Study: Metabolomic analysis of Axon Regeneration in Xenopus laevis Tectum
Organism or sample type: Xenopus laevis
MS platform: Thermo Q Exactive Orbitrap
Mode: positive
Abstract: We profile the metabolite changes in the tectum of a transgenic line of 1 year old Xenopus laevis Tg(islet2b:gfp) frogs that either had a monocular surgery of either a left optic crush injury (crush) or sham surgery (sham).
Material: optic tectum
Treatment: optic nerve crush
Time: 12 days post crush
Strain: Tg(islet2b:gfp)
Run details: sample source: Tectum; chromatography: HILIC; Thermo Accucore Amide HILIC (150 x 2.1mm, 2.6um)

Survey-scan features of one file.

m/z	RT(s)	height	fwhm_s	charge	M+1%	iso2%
342.211	14	1.5e5	4	-	-	-
386.237	14	1.5e5	4	-	-	-
638.401	14	1.5e5	4	-	-	-
228.232	14	1.5e5	4	-	-	-
830.500	14	1.4e5	4	-	-	-
285.289	14	1.4e5	4	-	-	-
255.156	14	1.4e5	4	-	-	-
590.424	14	1.4e5	6	-	-	-
703.377	14	1.4e5	4	-	-	-
276.268	14	1.4e5	4	-	-	-
129.138	14	1.4e5	3	-	-	-
604.440	14	1.4e5	4	-	-	-
340.320	14	1.4e5	3	-	-	-
600.466	14	1.3e5	5	-	-	-
389.250	14	1.3e5	4	-	-	-
222.169	14	1.3e5	4	-	-	-
87.092	14	1.3e5	4	-	-	-
278.232	14	1.3e5	5	-	-	-
400.305	14	1.3e5	3	-	-	-
550.627	14	1.3e5	5	-	-	-
341.227	14	1.3e5	6	-	-	-
729.416	14	1.3e5	5	-	-	-
607.370	14	1.3e5	4	-	-	-
424.362	14	1.2e5	4	-	-	-
188.164	14	1.2e5	5	-	-	-
511.084	14	1.2e5	4	-	-	-
617.435	14	1.2e5	6	-	-	-
340.393	14	1.2e5	5	-	-	-
669.416	14	1.2e5	6	-	-	-
144.138	14	1.2e5	5	-	-	-
169.170	14	1.1e5	4	-	-	-
155.154	14	1.1e5	4	-	-	-
280.190	14	1.1e5	4	-	-	-
122.096	14	1.1e5	3	-	-	-
342.101	14	1.1e5	5	-	-	-
140.068	14	1.1e5	5	-	-	-
485.244	14	1.1e5	5	-	-	-
557.178	14	1.1e5	5	-	-	-
67.818	14	1.1e5	7	-	-	-
405.260	14	1.1e5	5	-	-	-
127.123	14	1.1e5	3	-	-	-
272.294	14	1.1e5	5	-	-	-
536.363	14	1.1e5	6	-	-	-
479.094	14	1.1e5	4	-	-	-
90.977	14	1.1e5	4	-	-	-
114.066	14	1.0e5	5	-	-	-
87.704	14	1.0e5	7	-	-	-
150.127	14	1.0e5	5	-	-	-
439.221	14	1.0e5	4	-	-	-
354.284	14	1.0e5	4	-	-	-
797.542	14	1.0e5	8	-	-	-
394.352	14	9.8e4	4	-	-	-
271.274	14	9.7e4	4	-	-	-
796.539	14	9.6e4	4	-	-	-
254.283	14	9.6e4	5	-	-	-
499.221	14	9.5e4	3	-	-	-
326.216	14	9.4e4	5	-	-	-
79.990	24	4.6e5	4	-	-	-
83.061	25	1.3e6	5	1	4	-
324.150	25	1.0e6	4	1	22	-
88.112	25	8.6e5	5	-	-	-
328.232	25	5.4e5	4	1	15	-
139.123	25	5.3e5	6	-	-	-
240.180	25	4.5e5	4	1	14	-
698.422	25	3.9e5	6	-	-	-
196.205	25	3.7e5	6	-	-	-
472.362	25	2.8e5	4	-	-	-
372.258	25	2.7e5	6	-	-	-
296.242	25	2.5e5	4	-	-	-
708.487	25	2.5e5	5	1	44	7
69.045	25	2.5e5	5	-	-	-
621.438	25	2.2e5	4	-	-	-
506.323	25	2.1e5	5	-	-	-
111.092	25	2.0e5	6	-	-	-
354.147	25	2.0e5	6	-	-	-
100.112	25	2.0e5	4	-	-	-
81.045	25	2.0e5	4	-	-	-
336.273	25	1.9e5	4	-	-	-
212.149	25	1.8e5	4	-	-	-
123.079	25	1.8e5	5	-	-	-
208.117	25	1.8e5	4	-	-	-
250.201	25	1.7e5	8	-	-	-
368.424	25	1.7e5	4	-	-	-
319.295	25	1.6e5	4	-	-	-
95.061	25	1.5e5	6	-	-	-
656.392	25	1.5e5	6	-	-	-
462.297	25	1.5e5	13	-	-	-
222.169	25	1.4e5	4	-	-	-
428.336	25	1.3e5	4	-	-	-
264.091	25	1.3e5	6	-	-	-
301.204	25	1.2e5	6	-	-	-
87.092	25	1.2e5	5	-	-	-
786.474	25	1.2e5	4	-	-	-
251.185	25	1.2e5	4	-	-	-
348.325	25	1.2e5	4	-	-	-
234.204	25	1.1e5	4	-	-	-
387.086	25	1.1e5	4	-	-	-
278.232	25	1.0e5	5	-	-	-
434.265	25	1.0e5	4	-	-	-
320.294	25	9.7e4	4	-	-	-
350.166	25	9.5e4	6	-	-	-
91.054	25	9.4e4	4	-	-	-
338.149	25	9.3e4	4	-	-	-
113.107	29	9.8e5	7	1	6	-
324.150	29	7.7e5	7	1	22	-
344.227	29	7.4e5	7	1	16	-
360.361	29	7.4e5	7	1	27	-
300.325	29	7.2e5	7	1	22	-
263.088	29	7.1e5	7	-	-	-
300.201	29	6.8e5	7	-	-	-
282.315	29	6.7e5	7	1	19	22
388.253	29	6.1e5	8	1	19	-
318.291	29	6.0e5	7	1	23	32
566.344	29	5.6e5	8	1	34	29
532.383	29	5.3e5	8	1	38	-
233.201	29	5.1e5	7	-	-	-
432.279	29	5.0e5	8	1	19	-
328.232	29	4.7e5	7	-	-	-
654.396	29	4.4e5	7	-	-	-
488.357	29	4.3e5	7	1	26	-
261.130	29	4.3e5	7	-	-	-
217.104	29	4.3e5	7	1	9	-
273.166	29	4.2e5	7	1	12	-
522.318	29	4.2e5	8	1	30	30
620.435	29	4.0e5	8	-	-	-
125.107	29	3.9e5	7	-	-	-
256.175	29	3.8e5	7	-	-	-
346.309	29	3.5e5	7	1	26	-
476.305	29	3.5e5	7	-	-	-
118.086	29	3.4e5	6	-	-	-
132.102	29	3.3e5	7	-	-	-
337.145	29	3.1e5	7	1	23	-
240.180	29	2.7e5	7	-	-	-
277.113	29	2.6e5	7	-	-	-
228.268	29	2.4e5	7	1	19	-
444.331	29	2.3e5	7	1	28	-
577.412	29	2.2e5	7	1	23	-
472.362	29	2.1e5	7	1	36	-
597.338	29	2.1e5	7	1	30	-
587.273	29	2.1e5	7	1	32	-
318.278	29	2.1e5	7	1	19	-
506.323	29	2.1e5	6	-	-	-
308.242	29	2.0e5	7	1	16	-
478.292	29	2.0e5	7	1	31	33
313.197	29	1.9e5	7	-	-	-
520.331	29	1.9e5	7	1	21	-
296.242	29	1.7e5	7	-	-	-
130.159	29	1.7e5	7	-	-	-
119.118	29	1.6e5	8	-	-	-
641.364	29	1.6e5	7	-	-	-
437.234	29	1.5e5	7	-	-	-
242.283	29	1.5e5	7	-	-	-
208.117	29	1.5e5	7	-	-	-
516.388	29	1.5e5	7	-	-	-
742.448	29	1.4e5	7	1	54	33
132.003	29	1.4e5	5	-	-	-
147.121	29	1.4e5	8	-	-	-
155.144	29	1.4e5	8	-	-	-
336.273	29	1.4e5	8	-	-	-
81.045	29	1.4e5	7	-	-	-
312.289	29	1.3e5	7	-	-	-
348.325	29	1.3e5	7	-	-	-
277.104	29	1.3e5	7	-	-	-
366.291	29	1.3e5	7	1	33	34
153.138	29	1.3e5	7	-	-	-
543.247	29	1.3e5	8	-	-	-
416.284	29	1.2e5	7	-	-	-
314.304	29	1.2e5	7	-	-	-
449.286	29	1.2e5	7	-	-	-
581.364	29	1.2e5	7	-	-	-
215.125	29	1.2e5	7	-	-	-
483.247	29	1.2e5	7	1	27	-
752.513	29	1.1e5	7	1	41	-
270.278	29	1.1e5	8	-	-	-
195.122	29	1.1e5	8	-	-	-
87.092	29	1.1e5	7	-	-	-
285.327	29	1.1e5	8	-	-	-
331.208	29	1.1e5	7	-	-	-
338.260	29	1.0e5	7	-	-	-
509.286	29	1.0e5	7	-	-	-
685.390	29	1.0e5	8	1	43	-
564.357	29	1.0e5	7	-	-	-
719.351	29	1.0e5	7	1	38	-
428.336	29	1.0e5	7	-	-	-
371.091	29	1.0e5	8	-	-	-
550.349	29	9.9e4	8	-	-	-
146.018	29	9.6e4	5	-	-	-
222.169	29	9.3e4	7	-	-	-
665.464	30	1.0e5	7	-	-	-
167.154	32	1.2e6	7	-	-	-
83.061	32	1.0e6	7	1	5	-
305.156	32	6.4e5	7	1	13	-
203.175	32	6.4e5	7	1	10	-
88.112	32	6.4e5	7	-	-	-
118.123	32	5.4e5	7	-	-	-
349.182	32	3.3e5	7	-	-	-
409.182	32	2.6e5	7	-	-	-
365.156	32	2.6e5	7	1	20	-
116.107	32	2.6e5	7	-	-	-
321.130	32	2.4e5	7	1	34	-
144.982	32	2.2e5	8	-	-	-
326.377	32	2.1e5	8	1	24	-
87.100	32	2.1e5	7	-	-	-
493.312	32	2.0e5	7	1	24	-
631.299	32	2.0e5	7	-	-	-
453.208	32	1.9e5	6	-	-	-
342.336	32	1.9e5	7	1	23	-
553.312	32	1.9e5	7	-	-	-
527.273	32	1.7e5	7	-	-	-
296.294	32	1.6e5	8	-	-	-
284.339	32	1.6e5	7	-	-	-
279.083	32	1.5e5	7	-	-	-
69.045	32	1.5e5	7	-	-	-
675.325	32	1.4e5	7	-	-	-
141.138	32	1.2e5	8	-	-	-
497.234	32	1.1e5	8	-	-	-
387.086	32	1.0e5	8	-	-	-
102.091	34	7.3e5	9	-	-	-
102.128	43	1.4e6	4	-	-	-
103.095	43	1.4e6	4	-	-	-
118.123	43	1.4e6	4	-	-	-
263.088	43	1.3e6	4	1	17	4
75.100	43	1.2e6	4	-	-	-
353.145	43	1.2e6	4	1	27	-
352.182	43	1.1e6	3	1	23	-
233.201	43	1.1e6	4	1	15	-
305.156	43	1.0e6	4	1	10	-
318.292	43	1.0e6	4	1	22	33
79.990	43	9.7e5	4	-	-	-
344.227	43	9.1e5	4	1	15	-
203.175	43	8.9e5	4	1	11	-
132.102	43	8.7e5	4	-	-	-
300.201	43	8.0e5	4	1	13	-
116.107	43	7.9e5	4	-	-	-
532.383	43	7.9e5	4	1	33	-
610.370	43	7.5e5	4	1	33	-
261.130	43	7.3e5	4	-	-	-
139.123	43	7.3e5	4	1	9	-
566.344	43	7.1e5	4	1	30	28
620.436	43	6.7e5	4	-	-	-
69.045	43	6.4e5	3	-	-	-
125.107	43	6.4e5	4	-	-	-
349.182	43	6.3e5	4	1	14	-
654.396	43	6.2e5	4	1	33	28
346.310	43	6.2e5	4	1	23	-
409.183	43	5.8e5	4	1	19	-
365.157	43	5.7e5	4	1	14	-
100.112	43	5.5e5	4	-	-	-
228.268	43	5.5e5	4	1	15	-
81.045	43	5.4e5	4	-	-	-
111.092	43	5.3e5	4	-	-	-
488.357	43	5.2e5	4	-	-	-
277.114	43	5.1e5	4	1	22	-
597.339	43	5.1e5	4	1	38	-
105.104	43	5.1e5	6	-	-	-
631.300	43	4.7e5	4	1	29	33
328.232	43	4.7e5	4	1	11	-
273.167	43	4.6e5	3	1	11	-
553.313	43	4.6e5	4	1	28	-
393.209	43	4.6e5	4	1	17	-
321.130	43	4.6e5	4	1	18	-
698.423	43	4.6e5	4	-	-	-
587.274	43	4.5e5	4	1	29	35
453.209	43	4.5e5	4	1	16	-
342.336	43	4.5e5	4	-	-	-
522.318	43	4.4e5	4	1	33	38
94.066	43	4.4e5	8	-	-	-
217.104	43	4.4e5	4	-	-	-
123.079	43	4.3e5	4	-	-	-
326.377	43	4.3e5	4	1	29	-
324.150	43	4.3e5	6	1	23	-
675.326	43	4.2e5	4	1	32	35
318.279	43	4.0e5	4	1	19	-
641.365	43	4.0e5	4	1	45	-
493.313	43	3.8e5	4	1	32	-
155.144	43	3.4e5	4	-	-	-
296.294	43	3.3e5	4	-	-	-
102.055	43	3.3e5	6	-	-	-
196.206	43	3.3e5	4	1	18	-
685.391	43	3.3e5	4	1	34	-
527.274	43	3.3e5	4	1	22	-
101.108	43	3.2e5	4	-	-	-
144.982	43	3.2e5	4	-	-	-
497.235	43	3.1e5	4	-	-	-
147.121	43	3.1e5	3	-	-	-
118.086	43	3.1e5	3	-	-	-
277.104	43	3.1e5	3	-	-	-
242.284	43	3.0e5	4	-	-	-
543.248	43	3.0e5	4	1	30	39
444.331	43	2.9e5	4	1	22	-
372.258	43	2.8e5	4	1	21	-
509.287	43	2.7e5	5	1	29	-
478.292	43	2.7e5	4	1	24	-
312.289	43	2.7e5	4	1	20	-
130.159	43	2.7e5	4	-	-	-
331.208	43	2.6e5	4	-	-	-
97.076	43	2.6e5	4	-	-	-
742.449	43	2.5e5	4	1	32	-
313.198	43	2.5e5	4	-	-	-
366.291	43	2.5e5	4	1	20	41
577.413	43	2.4e5	4	-	-	-
314.305	43	2.4e5	4	-	-	-
141.138	43	2.3e5	4	-	-	-
719.352	43	2.3e5	4	1	36	42
348.325	43	2.3e5	4	-	-	-
129.139	43	2.2e5	4	-	-	-
119.118	43	2.2e5	4	-	-	-
108.081	43	2.2e5	7	-	-	-
153.138	43	2.2e5	4	-	-	-
270.279	43	2.2e5	4	-	-	-
571.300	43	2.1e5	4	-	-	-
581.365	43	2.1e5	4	-	-	-
114.128	43	2.1e5	4	-	-	-
90.977	43	2.1e5	4	-	-	-
615.326	43	2.0e5	4	1	30	-
368.424	43	2.0e5	4	1	22	-
449.286	43	2.0e5	4	-	-	-
371.091	43	2.0e5	4	1	26	-
160.133	43	1.9e5	3	-	-	-
330.315	43	1.9e5	4	-	-	-
483.247	43	1.9e5	4	-	-	-
516.388	43	1.9e5	4	1	23	-
763.378	43	1.9e5	7	-	-	-
541.261	43	1.9e5	4	-	-	-
91.055	43	1.9e5	4	-	-	-
285.328	43	1.8e5	4	1	26	-
338.260	43	1.8e5	4	-	-	-
416.285	43	1.8e5	4	-	-	-
665.465	43	1.8e5	4	-	-	-
729.417	43	1.7e5	5	-	-	-
302.284	43	1.7e5	4	-	-	-
472.362	43	1.7e5	4	-	-	-
146.980	43	1.6e5	6	-	-	-
786.475	43	1.6e5	4	-	-	-
312.362	43	1.5e5	3	-	-	-
193.181	43	1.5e5	4	-	-	-
625.391	43	1.5e5	4	-	-	-
254.284	43	1.5e5	8	-	-	-
150.128	43	1.5e5	4	-	-	-
465.260	43	1.4e5	6	-	-	-
270.315	43	1.4e5	4	-	-	-
106.086	43	1.4e5	4	-	-	-
158.154	43	1.4e5	4	-	-	-
389.256	43	1.3e5	4	-	-	-
188.164	43	1.3e5	5	-	-	-
374.341	43	1.3e5	4	-	-	-
127.123	43	1.3e5	5	-	-	-
280.299	43	1.3e5	7	-	-	-
122.096	43	1.3e5	5	-	-	-
700.419	43	1.2e5	4	1	52	-
90.092	43	1.2e5	4	-	-	-
506.323	43	1.2e5	4	-	-	-
336.274	43	1.2e5	5	-	-	-
340.320	43	1.2e5	5	-	-	-
560.415	43	1.2e5	5	-	-	-
550.349	43	1.1e5	7	1	40	-
258.279	43	1.1e5	4	-	-	-
585.287	43	1.0e5	6	-	-	-
71.082	43	1.0e5	4	-	-	-
251.185	43	1.0e5	3	-	-	-
202.180	43	1.0e5	4	-	-	-
669.417	43	1.0e5	5	-	-	-
356.315	43	1.0e5	5	-	-	-
117.102	43	9.9e4	5	-	-	-
174.149	43	9.4e4	9	-	-	-
495.090	43	9.2e4	6	-	-	-
453.166	46	4.5e5	4	1	25	-
437.192	46	2.5e5	4	-	-	-
516.294	46	1.4e5	4	-	-	-
179.063	46	1.3e5	3	-	-	-
518.309	46	1.2e5	4	-	-	-
401.286	46	1.0e5	4	-	-	-
83.061	50	1.2e6	5	1	6	-
79.990	50	7.9e5	5	-	-	-
300.325	50	7.5e5	7	1	21	-
88.112	50	6.6e5	5	-	-	-
282.315	50	4.8e5	7	-	-	-
299.313	50	3.9e5	4	-	-	-
365.156	50	3.1e5	4	-	-	-
321.130	50	2.7e5	4	-	-	-
409.182	50	2.5e5	4	-	-	-
116.107	50	2.3e5	5	-	-	-
479.358	50	2.3e5	4	1	28	-
597.338	50	2.2e5	7	-	-	-
453.208	50	2.1e5	4	-	-	-
587.273	50	2.0e5	4	1	31	-
553.312	50	1.9e5	4	-	-	-
348.325	50	1.9e5	4	1	26	57
119.118	50	1.9e5	4	-	-	-
631.299	50	1.8e5	7	1	43	43
342.336	50	1.8e5	4	-	-	-
641.364	50	1.8e5	4	1	30	-
296.294	50	1.6e5	4	-	-	-
95.061	50	1.6e5	5	-	-	-
144.982	50	1.6e5	3	-	-	-
87.092	50	1.6e5	6	-	-	-
277.104	50	1.5e5	4	-	-	-
675.325	50	1.4e5	7	-	-	-
615.325	50	1.4e5	6	1	33	17
155.144	50	1.3e5	5	-	-	-
